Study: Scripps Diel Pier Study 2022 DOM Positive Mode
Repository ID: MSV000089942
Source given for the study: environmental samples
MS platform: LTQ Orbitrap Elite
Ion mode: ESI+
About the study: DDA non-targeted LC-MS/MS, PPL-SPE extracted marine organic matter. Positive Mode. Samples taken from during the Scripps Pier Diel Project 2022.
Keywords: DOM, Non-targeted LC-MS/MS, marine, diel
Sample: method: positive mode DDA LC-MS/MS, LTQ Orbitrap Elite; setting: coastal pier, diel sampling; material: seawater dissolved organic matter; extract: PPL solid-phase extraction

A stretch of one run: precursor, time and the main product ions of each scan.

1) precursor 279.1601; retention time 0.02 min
279.1592(66.8)
261.1114(62.8)
233.1157(68.4)
233.0800(93.7)
233.0448(47.5)
219.1013(46.3)
219.0625(52.2)
215.1049(62.9)
205.0846(49.2)
201.0897(46.7)
191.1057(50.6)
191.0681(41.4)
187.1126(33.2)
175.0747(42.0)
167.0328(100.0)
161.0956(53.3)
149.0601(39.4)
123.0424(33.9)

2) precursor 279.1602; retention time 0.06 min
279.1592(58.9)
261.1117(61.6)
237.1086(27.9)
233.1527(31.0)
233.1145(100.0)
233.0796(86.8)
230.9954(28.8)
219.1006(80.1)
219.0631(65.3)
215.1058(51.8)
215.0697(28.0)
205.1216(36.7)
205.0848(51.2)
198.0231(24.7)
177.0892(39.9)
167.0325(64.3)
163.0745(37.9)
149.0225(50.2)

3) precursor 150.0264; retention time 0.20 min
150.0264(100.0)
122.0588(1.2)
122.0306(2.5)
109.0747(1.9)

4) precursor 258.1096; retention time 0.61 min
258.1103(61.3)
184.0726(9.8)
124.9992(5.2)
104.1063(100.0)

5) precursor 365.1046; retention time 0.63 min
347.1609(97.1)
347.1254(86.9)
333.1450(41.3)
305.1148(100.0)

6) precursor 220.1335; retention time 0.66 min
220.1681(34.6)
220.1319(100.0)
220.0967(9.6)
220.0730(8.8)
220.0300(38.0)
219.9918(0.8)
219.1474(7.5)
219.1148(2.0)
219.0930(0.8)

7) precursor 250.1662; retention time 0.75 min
250.1633(100.0)
232.1342(8.4)
232.1163(16.5)
232.0974(10.4)
232.0802(3.1)
232.0623(4.1)
222.1134(5.4)
222.0754(2.5)
218.1394(3.2)
218.1018(5.3)
218.0815(5.9)
208.0612(3.1)
206.1184(4.3)
204.1030(4.6)
204.0671(3.4)
191.0714(2.8)
190.0867(3.7)
158.1181(3.1)

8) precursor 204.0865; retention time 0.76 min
186.0913(4.2)
186.0757(7.7)
186.0533(4.3)
176.1062(8.2)
176.0677(10.8)
168.0645(7.8)
162.0914(4.2)
162.0753(8.1)
144.0647(16.7)
138.0544(11.8)
127.0385(4.5)
126.0543(100.0)
84.0438(18.2)

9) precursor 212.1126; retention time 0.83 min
205.9270(41.6)
199.7897(50.2)
197.1269(64.6)
194.0809(91.1)
194.0450(80.5)
192.0568(57.5)
188.9838(63.6)
187.9998(41.4)
184.0966(61.1)
180.1013(63.1)
170.0622(34.9)
166.0860(64.2)
155.2008(35.3)
152.0706(100.0)
128.1318(39.9)
89.8631(33.2)
83.9163(37.6)

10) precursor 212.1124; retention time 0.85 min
194.1179(50.1)
194.0807(100.0)
194.0450(55.4)
192.0570(51.5)
184.0966(53.2)
170.9610(27.2)
170.0621(30.1)
166.0860(84.4)
166.0499(48.7)
163.0596(49.9)
152.0699(81.9)
152.0340(75.7)
138.0901(44.8)
124.0396(47.8)
123.1400(27.4)
111.0194(26.0)
82.0857(25.9)

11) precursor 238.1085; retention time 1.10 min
238.1061(100.0)
220.0956(5.9)
220.0602(2.9)
210.0766(1.7)
206.0809(1.6)
192.1008(1.7)
192.0639(2.2)
178.0855(32.9)
160.0674(2.3)
135.0100(1.9)

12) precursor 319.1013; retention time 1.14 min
319.0979(100.0)
301.1481(1.2)
301.1164(3.0)
301.0795(0.9)
301.0427(0.8)
291.1320(0.7)
291.0970(1.1)
287.1014(0.6)
275.1382(0.7)
274.1070(0.7)
273.1191(0.7)
273.0859(0.5)
259.1302(0.7)
245.0818(0.5)
227.1051(0.5)
187.0565(0.6)
168.0641(0.5)

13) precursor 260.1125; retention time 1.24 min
260.1093(100.0)
242.1014(5.7)
232.0937(2.2)
224.0908(6.5)
218.0814(1.3)
216.1380(1.2)
214.1069(28.2)
212.0912(4.5)
210.0755(3.1)
200.0913(5.1)
186.0758(4.5)
182.0810(6.9)
180.0646(2.7)
160.0962(6.1)
154.0857(4.3)
152.0704(7.5)
125.0589(1.4)
65.0269(1.3)

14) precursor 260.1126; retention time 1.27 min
260.1089(100.0)
245.0904(1.9)
242.1024(5.9)
242.0813(1.4)
232.0974(1.3)
232.0606(1.2)
224.0910(6.7)
214.1066(28.3)
212.0907(4.1)
210.0752(3.4)
200.0917(4.4)
186.0759(3.7)
182.0805(6.8)
180.0652(2.5)
160.0961(6.6)
154.0859(4.2)
152.0699(9.0)
136.0755(1.8)

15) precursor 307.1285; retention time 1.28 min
307.1303(100.0)
289.1191(11.0)
289.0833(3.8)
263.1740(48.6)
261.1237(2.0)
245.1638(6.3)
227.1537(2.6)
162.0905(4.0)

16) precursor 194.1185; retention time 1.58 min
194.1166(100.0)
176.1055(0.8)
176.0695(1.5)
176.0325(1.0)
170.9729(0.5)
166.0853(1.3)
152.0696(0.6)
148.0740(0.7)
135.0432(0.7)

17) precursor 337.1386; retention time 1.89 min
337.1411(100.0)
320.1142(2.6)
319.1647(2.4)
319.1299(19.7)
319.0931(6.3)
309.1464(1.1)
305.1772(1.5)
305.1118(2.5)
301.1186(2.7)
293.1504(2.3)
291.1342(4.5)
291.0977(3.3)
277.1180(2.5)
277.0863(1.4)
275.1377(2.5)
274.1083(1.1)
273.1241(1.2)
263.1035(1.3)

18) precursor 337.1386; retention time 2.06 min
337.1402(100.0)
320.1137(2.2)
319.1641(1.4)
319.1293(17.7)
319.0928(3.5)
305.1134(3.2)
302.1007(0.8)
301.1178(3.1)
293.1503(1.7)
292.1140(1.1)
291.1339(3.0)
291.0971(1.8)
277.1185(2.2)
275.1388(2.0)
275.1033(1.1)
274.1063(1.0)
273.1215(1.1)
263.1047(0.9)

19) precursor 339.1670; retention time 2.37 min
339.1637(100.0)
324.1680(0.7)
321.1512(6.0)
321.1090(1.6)
307.1279(1.4)
295.1755(2.6)
293.1612(0.8)
277.1648(7.1)
267.1804(4.9)
236.0674(0.8)
226.0814(17.2)

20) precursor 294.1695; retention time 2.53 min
294.1704(100.0)
277.1192(1.3)
276.1606(1.4)
276.1199(2.8)
276.0841(2.8)
266.1015(0.8)
262.1047(1.0)
258.1119(0.6)
249.1245(0.5)
248.1262(0.8)
248.0907(1.3)
234.0757(0.9)
232.0971(0.7)

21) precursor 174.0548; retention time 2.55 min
174.0548(100.0)
146.0596(39.9)

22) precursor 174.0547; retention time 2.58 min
174.0545(100.0)
146.0594(42.0)

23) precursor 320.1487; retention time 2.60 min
320.1502(100.0)
303.1360(0.9)
302.1437(2.1)
302.1136(2.5)
292.1178(0.7)
276.1583(7.1)
274.1447(0.8)
258.1477(9.4)
248.1272(0.8)
240.1379(0.6)
230.1530(13.6)
230.1184(0.9)
202.1236(0.6)

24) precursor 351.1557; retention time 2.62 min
351.1572(100.0)
334.1283(0.7)
333.1834(1.1)
333.1456(8.3)
333.1092(3.3)
319.1273(15.0)
319.0935(1.0)
315.1358(1.4)
307.1660(1.2)
305.1506(1.2)
305.1151(1.2)
301.1185(0.8)
291.1344(1.2)
291.0991(0.9)
289.1542(1.0)
245.0940(0.6)
193.0714(2.5)
161.0458(0.7)

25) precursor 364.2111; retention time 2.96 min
364.2124(100.0)
347.1600(0.5)
346.1689(0.9)
346.1311(2.5)
336.1458(0.7)
332.1849(2.1)
318.1331(1.2)
304.1195(0.5)
294.0991(0.6)
195.0772(0.6)

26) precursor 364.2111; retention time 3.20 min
364.2121(100.0)
347.1604(1.0)
347.1218(1.0)
346.2029(0.9)
346.1659(2.0)
346.1266(3.8)
336.1442(1.0)
332.1858(0.9)
318.1360(1.5)
304.1193(1.5)
300.1224(0.7)
290.1422(0.7)
286.1080(0.7)
275.0511(4.3)
267.1289(0.6)
264.3264(0.9)
195.0759(5.2)
169.0971(1.1)

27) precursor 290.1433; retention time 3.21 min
290.1427(100.0)
231.0670(4.2)
230.1292(3.4)
99.0435(27.4)
83.0597(4.0)

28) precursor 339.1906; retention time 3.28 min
339.1919(100.0)
324.1665(8.0)
321.1825(1.5)
321.1438(2.4)
307.1643(0.7)
307.1294(1.8)
279.1341(0.8)
251.1386(1.5)
204.1376(15.4)
187.1109(5.0)
159.1155(0.9)
145.1001(1.1)
118.0491(1.1)
105.0692(2.1)

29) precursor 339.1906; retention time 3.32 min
339.1940(100.0)
324.1661(11.7)
322.1299(2.9)
321.1455(8.2)
321.1101(4.9)
307.1281(4.6)
304.1196(2.0)
294.1333(2.7)
293.1480(2.1)
293.1135(2.2)
280.1159(1.1)
279.1350(3.5)
276.1208(1.6)
265.1544(1.2)
265.1223(1.8)
204.1385(2.0)
203.1057(1.6)
142.0035(1.5)

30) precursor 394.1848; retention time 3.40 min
394.1824(91.8)
376.1797(6.1)
376.1380(7.9)
320.1835(4.1)
244.2124(100.0)
236.0685(6.3)
114.1003(11.9)

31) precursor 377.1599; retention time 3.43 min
359.1988(21.9)
359.1608(100.0)
359.1245(55.3)
349.1418(18.6)
345.1465(73.3)
345.1082(36.5)
335.1237(13.6)
333.1804(13.3)
333.1450(14.4)
331.1655(23.8)
331.1306(25.0)
317.1507(25.8)
317.1133(28.4)
303.1390(10.8)
291.8593(10.2)
273.1207(10.4)
179.0704(10.8)
155.0704(19.3)

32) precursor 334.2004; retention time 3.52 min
334.2021(100.0)
316.1899(1.3)

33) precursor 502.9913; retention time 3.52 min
486.1808(40.6)
485.1996(86.2)
475.1759(57.9)
383.1566(40.9)
358.1193(41.1)
345.3424(41.0)
345.1276(46.5)
334.2824(43.3)
292.9773(42.4)
245.1170(42.9)
179.0685(100.0)
161.0583(66.9)
131.0855(42.4)
111.0428(45.9)
109.0276(78.0)
83.0478(42.8)
75.9399(42.5)
68.0658(43.7)

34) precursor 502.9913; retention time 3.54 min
485.1602(68.1)
484.2140(46.8)
377.8081(39.0)
349.1402(40.4)
346.1326(36.8)
345.1318(100.0)
218.0345(39.0)
198.8706(52.1)
189.0940(39.6)
166.0988(45.2)
125.9209(34.0)
122.9912(35.2)
83.0487(55.8)
78.8888(38.5)
60.0600(35.6)
60.0574(41.1)
56.9040(40.3)

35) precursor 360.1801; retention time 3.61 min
360.1812(100.0)
342.2272(0.9)
342.1426(1.5)
332.1536(0.8)
328.1219(1.0)
314.1053(0.9)
202.1072(0.8)
172.0963(0.7)

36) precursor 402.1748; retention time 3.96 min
384.2254(20.5)
384.1871(20.6)
384.1500(20.8)
356.1478(12.9)
280.7243(11.5)
242.7234(11.6)
236.1486(100.0)
213.2682(12.6)
176.1059(17.9)
148.8283(10.8)
133.9529(10.7)
70.9010(10.5)

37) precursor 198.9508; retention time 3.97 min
198.9494(100.0)
193.0642(11.0)
189.0695(0.6)
187.0536(7.3)
179.0484(1.8)
175.0536(0.8)
174.0454(0.7)
170.9546(3.5)
169.0642(2.4)
165.0689(1.4)
119.0234(0.6)

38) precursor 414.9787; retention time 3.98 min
397.1781(93.7)
397.1392(58.2)
369.1440(100.0)
341.1175(47.5)
286.2483(41.4)
284.8157(41.7)
243.8144(49.4)
201.0749(48.6)
173.0419(44.0)
169.1547(46.0)
142.0983(36.5)
127.1313(41.1)
117.9051(35.7)
102.8986(41.0)
79.0431(38.4)
66.0712(39.1)

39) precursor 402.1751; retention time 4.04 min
384.1533(89.5)
371.3593(31.4)
370.1392(52.8)
358.2443(34.9)
339.2638(31.9)
336.8330(32.5)
289.0397(32.3)
273.0466(30.4)
250.8397(32.2)
236.1487(100.0)
214.1202(34.0)
140.0356(31.6)
137.8419(32.9)
119.8922(37.9)
79.9873(31.9)
75.8930(33.3)
70.8883(31.7)
68.9222(33.2)

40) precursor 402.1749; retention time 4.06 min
384.1879(54.0)
384.1471(35.7)
374.1584(38.2)
370.1756(29.3)
370.1385(38.6)
358.2089(17.6)
356.1543(44.5)
352.1688(21.4)
342.1418(45.3)
324.1275(17.8)
312.1202(21.4)
236.1477(100.0)
206.1177(18.4)
139.9617(18.1)
126.9742(20.3)
106.9987(18.1)
90.0005(18.7)
84.0647(19.2)

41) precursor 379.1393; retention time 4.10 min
379.1429(100.0)
361.2166(5.0)
361.1807(15.8)
361.1400(12.1)
347.1583(33.3)
347.1246(11.6)
343.1668(4.3)
329.3754(4.9)
319.1744(4.3)
319.1295(4.6)
305.1135(6.5)
295.0957(4.2)
213.8339(4.5)
211.0951(4.6)
189.0339(4.3)
188.8445(4.1)
97.0710(4.1)
95.9279(4.1)

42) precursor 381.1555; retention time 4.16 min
381.1593(100.0)
363.2337(4.8)
363.1946(10.6)
363.1568(26.3)
349.1781(12.0)
349.1369(24.3)
349.1088(22.7)
345.1425(5.0)
339.1562(6.4)
335.1598(7.3)
331.1314(4.4)
321.1468(11.0)
321.1103(5.0)
317.1154(7.6)
307.1310(5.5)
301.0700(23.7)
265.1220(4.4)
246.1853(7.8)

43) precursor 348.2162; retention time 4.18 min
348.2162(100.0)
316.1895(4.1)

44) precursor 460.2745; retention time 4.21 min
460.2812(100.0)
442.1933(7.0)
428.1799(5.7)
384.6789(2.4)
218.1029(5.1)
117.0542(6.0)
100.9626(2.1)
89.0593(2.5)
76.0566(1.9)
73.9263(2.2)
66.0114(2.5)

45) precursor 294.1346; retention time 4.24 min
294.1345(100.0)
276.1591(3.2)
276.1275(10.2)
276.1048(6.6)
266.1375(3.5)
262.1427(12.8)
262.1060(6.1)
248.1269(7.1)
234.1115(50.6)
234.0757(2.2)
221.0953(2.9)
204.1372(3.2)

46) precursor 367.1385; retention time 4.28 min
367.1405(100.0)
349.2537(8.5)
349.2189(10.7)
349.1785(24.0)
349.1407(31.4)
339.1594(9.5)
335.1627(29.7)
335.1252(60.4)
325.1488(8.8)
321.1439(15.1)
317.1147(12.2)
307.1667(11.1)
307.1300(27.6)
293.1526(11.8)
293.1170(9.1)
281.1985(20.9)
229.1229(11.0)
215.1079(9.0)

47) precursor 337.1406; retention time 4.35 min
337.1414(97.8)
305.1120(46.8)
287.1017(35.9)
277.1175(13.7)
259.1072(21.4)
245.0911(100.0)
244.0956(4.6)
242.0801(5.3)
241.0963(8.3)
217.0976(5.2)

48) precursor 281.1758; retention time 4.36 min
281.1734(100.0)
264.1219(1.8)
263.1283(3.4)
263.1038(1.8)
253.1217(4.7)
253.0831(2.4)
249.1257(2.3)
239.1070(2.5)
235.1320(2.8)
235.1121(3.5)
235.0917(2.1)
221.1160(2.9)
221.0952(2.3)
221.0777(3.5)
217.1216(2.3)
207.1004(2.1)
203.0683(1.8)
175.0747(1.8)

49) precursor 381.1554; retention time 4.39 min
363.2273(100.0)
363.1931(33.5)
363.1526(69.1)
353.0429(16.3)
349.1758(44.9)
349.1395(96.5)
349.0976(85.5)
345.2167(18.3)
339.1561(15.3)
331.1262(35.1)
321.1810(22.3)
321.1445(55.9)
317.1140(31.8)
307.1303(15.1)
296.0296(15.5)
232.1695(25.4)
91.1133(16.0)
66.9340(24.2)

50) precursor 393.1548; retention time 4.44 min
393.1573(100.0)
383.9952(4.6)
375.1922(4.2)
375.1527(6.9)
365.1750(2.2)
361.1752(4.9)
361.1375(10.6)
347.1597(3.1)
333.1451(8.6)
321.0857(2.1)
319.1290(2.2)
238.2902(1.8)
177.2262(2.1)
132.8411(2.0)
127.1314(2.1)
96.9762(1.8)
78.1083(1.8)
51.8991(2.1)

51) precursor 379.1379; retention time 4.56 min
379.1347(100.0)
364.1152(1.9)
363.1074(3.9)
361.1759(5.3)
361.1271(7.3)
360.1195(4.7)
348.0885(2.7)
347.1607(4.9)
347.1196(6.3)
346.1050(7.3)
335.0201(6.2)
333.1368(2.7)
319.1635(3.1)
319.1283(14.1)
287.1363(1.9)
220.0721(4.4)
159.0624(6.4)
158.0594(34.8)

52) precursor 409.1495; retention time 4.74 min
394.8729(31.5)
391.2248(47.0)
391.1474(61.7)
377.2068(27.2)
377.1500(100.0)
349.1395(60.9)
291.1006(31.1)
289.1186(35.0)
180.2107(28.2)
173.0952(25.0)
150.1302(26.0)
125.1142(28.6)
85.9778(28.2)
78.8909(30.8)

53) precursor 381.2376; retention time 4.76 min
381.2401(100.0)
345.0480(8.2)
339.0404(7.9)
302.7227(7.3)
273.0753(7.5)
246.1851(11.8)
185.0609(7.7)
176.0379(6.5)
147.8258(6.9)
120.8393(6.9)
105.8587(10.6)
82.9122(6.8)

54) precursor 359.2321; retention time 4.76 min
359.2361(100.0)
342.2054(3.3)
341.2206(3.3)
312.1950(3.1)
264.1603(1.4)
205.1329(19.3)
196.1326(2.2)
178.1219(2.3)
176.1063(2.5)
164.1065(3.8)
161.0953(4.7)
160.1115(2.9)
149.0955(3.4)
136.1122(1.7)
135.0797(7.7)
133.1016(2.0)
122.0967(1.9)
107.0849(3.2)

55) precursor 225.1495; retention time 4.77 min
223.0532(6.9)
222.0451(6.4)
219.0802(100.0)
213.0707(13.3)
205.0644(67.2)
201.0696(13.4)
200.0609(9.5)
197.0952(6.3)
177.0698(17.5)

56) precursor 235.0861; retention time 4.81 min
235.0863(100.0)
207.0914(0.5)

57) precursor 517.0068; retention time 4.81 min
513.7405(49.4)
498.2296(48.0)
481.6555(47.8)
481.2697(60.8)
438.1709(100.0)
412.1533(45.3)
396.1603(48.5)
395.1584(42.1)
354.0378(45.5)
344.3450(48.5)
327.9937(44.4)
238.0321(44.5)
229.1298(46.4)
216.9067(42.6)
215.9601(41.0)
162.8624(47.3)
91.0555(47.6)
83.0307(38.9)

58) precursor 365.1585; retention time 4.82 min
347.2338(21.1)
347.1967(29.5)
347.1571(84.7)
347.1239(18.2)
333.1802(34.6)
333.1440(100.0)
333.1047(39.8)
329.2229(15.8)
324.9865(16.4)
319.1693(23.3)
315.1333(44.5)
305.1488(40.0)
301.1173(15.7)
255.1098(25.2)
235.0947(16.7)
205.1237(15.4)
159.8554(15.5)
158.1170(15.3)

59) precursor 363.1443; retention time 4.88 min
345.2162(100.0)
331.2016(8.6)
331.1272(46.4)
319.0367(9.4)
303.1340(32.1)
298.9737(8.6)
286.2148(8.9)
271.1039(14.8)
257.9629(9.4)
157.0999(9.4)
152.0324(8.6)
147.8268(9.4)
67.0731(8.4)

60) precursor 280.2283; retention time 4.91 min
280.2259(100.0)
278.0349(0.6)
264.0211(0.6)
260.0251(1.1)
236.0248(0.6)

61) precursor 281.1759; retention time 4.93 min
281.1740(100.0)
264.1670(1.7)
263.1635(10.9)

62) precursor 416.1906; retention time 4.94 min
398.1652(99.0)
384.1878(47.7)
384.1471(55.7)
372.2502(34.3)
356.1525(36.5)
342.1375(65.6)
291.1936(84.4)
268.0851(33.7)
224.8961(35.6)
214.8483(36.5)
193.1202(100.0)
192.1370(57.6)
163.0368(36.6)
160.1148(36.7)
153.1156(33.8)
108.8548(33.8)
87.0207(33.7)
71.9487(36.3)

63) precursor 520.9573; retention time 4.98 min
506.1248(67.9)
502.1926(100.0)
474.3429(62.8)
474.0057(53.0)
454.4203(61.0)
348.1902(88.0)
266.1993(48.0)
232.0064(62.5)
219.8693(76.2)
191.8227(60.0)
168.1383(79.4)
152.1751(63.4)
133.1009(96.2)
123.1229(57.7)
65.9847(53.4)
64.9681(50.6)
54.0467(51.3)
53.0291(54.1)

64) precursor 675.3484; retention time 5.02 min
675.3458(100.0)
602.3494(17.9)
601.3458(22.7)
234.1121(2.5)
206.1186(1.5)
177.1103(3.6)
176.1063(20.9)
75.0386(5.3)

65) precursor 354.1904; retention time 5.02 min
354.1868(100.0)
322.1632(7.5)
294.1689(53.3)
290.1387(3.2)
262.1430(17.6)
235.1320(4.4)
234.1480(8.9)
230.1169(8.4)
226.1066(4.2)
207.1371(3.8)
203.1057(9.6)
202.1223(10.0)
175.1112(3.5)
166.0856(6.3)
155.1060(5.7)
140.0700(5.5)
95.0847(4.6)
88.0388(11.0)

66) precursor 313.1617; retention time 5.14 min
313.1607(100.0)
243.0833(0.9)

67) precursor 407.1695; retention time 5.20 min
407.1726(100.0)
389.2060(2.4)
389.1651(2.2)
376.2689(1.1)
375.1545(2.5)
375.1128(2.3)
347.1569(2.1)
345.1643(1.2)
333.1477(1.2)
329.1505(1.2)
313.9012(1.0)
309.7101(1.0)
236.0060(1.1)
184.8866(1.1)
178.7827(1.1)
132.1198(1.1)
77.9659(1.1)
53.9340(1.1)

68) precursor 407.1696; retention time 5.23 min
407.1715(100.0)
389.2529(1.8)
389.2089(3.7)
389.1677(4.9)
389.1227(1.8)
381.9743(1.4)
375.1521(3.5)
347.1601(2.5)
309.1804(2.5)
285.1046(1.7)
174.0609(1.5)
162.8096(1.5)
141.9296(2.1)
124.0440(2.3)

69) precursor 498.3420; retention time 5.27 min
498.3435(100.0)
480.3299(13.1)
462.3207(9.8)
444.3114(3.9)
151.0752(2.8)
114.0907(68.1)
96.0801(6.6)
86.0595(67.4)
68.0492(3.1)

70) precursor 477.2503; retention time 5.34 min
407.1074(18.9)
349.1722(16.1)
347.9460(15.6)
333.3051(18.8)
315.1786(36.5)
309.1419(16.5)
162.1883(15.5)
150.8691(16.9)
125.0957(100.0)
101.9133(14.6)
92.0182(24.7)
53.0184(26.2)

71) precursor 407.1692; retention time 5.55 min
407.1689(100.0)
389.2806(4.6)
389.2104(7.6)
371.2383(2.0)
347.1636(4.5)
301.6825(2.0)
282.8374(2.0)
258.9484(1.8)
245.0782(2.0)
212.7528(1.9)
203.1349(1.9)
169.8954(1.8)
145.1332(3.0)
68.1011(1.8)
67.0514(1.8)

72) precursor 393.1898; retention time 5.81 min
385.0040(9.8)
383.9966(33.0)
375.2632(100.0)
375.0891(16.0)
361.2485(13.6)
361.1808(9.4)
357.2249(24.0)
333.1465(17.8)
302.0315(16.3)
262.2141(15.0)
245.1874(9.6)
244.2047(9.7)

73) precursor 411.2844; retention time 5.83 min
411.2870(100.0)
393.2730(17.4)

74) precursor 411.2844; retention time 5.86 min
411.2862(100.0)
393.2731(22.5)
